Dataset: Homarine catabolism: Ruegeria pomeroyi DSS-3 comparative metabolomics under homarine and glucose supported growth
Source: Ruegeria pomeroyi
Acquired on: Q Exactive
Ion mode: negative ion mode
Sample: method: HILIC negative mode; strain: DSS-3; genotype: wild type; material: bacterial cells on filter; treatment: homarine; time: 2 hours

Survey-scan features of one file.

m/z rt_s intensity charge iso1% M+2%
115.0390 486 5.0e4 - - -
115.0057 486 4.3e4 - - -
255.8815 487 1.5e5 - - -
61.0014 488 2.0e5 - - -
160.8422 488 1.6e5 - - -
360.8716 488 1.5e5 - - -
169.8488 488 1.2e5 - - -
61.0151 488 9.8e4 - - -
198.7985 488 5.4e4 - - -
290.0068 488 5.0e4 - - -
331.8613 488 4.2e4 - - -
180.8414 489 2.8e5 - - -
178.8434 489 2.8e5 - - -
184.8222 489 2.8e5 - - -
162.8402 489 8.2e4 - - -
123.8954 489 3.4e4 - - -
226.8509 490 5.9e4 - - -
264.7365 490 5.6e4 - - -
61.0064 490 5.1e4 - - -
82.0399 491 3.0e5 - - -
92.0242 491 2.7e5 - - -
216.8977 491 2.5e5 - - -
66.0085 491 1.2e5 - - -
253.8836 492 1.4e5 - - -
96.9836 492 1.1e5 - - -
306.6783 492 9.0e4 - - -
374.8686 492 8.4e4 - - -
141.0005 492 7.9e4 - - -
354.8776 493 1.5e5 - - -
77.9684 493 9.1e4 - - -
376.8665 493 7.8e4 - - -
259.1299 493 5.0e4 - - -
284.7331 493 4.8e4 - - -
222.7644 494 1.9e5 - - -
61.0168 494 1.0e5 - - -
167.8508 495 1.0e5 - - -
302.6825 495 9.9e4 - - -
307.6776 495 9.8e4 - - -
220.8937 496 2.0e5 - - -
256.8789 496 1.1e5 - - -
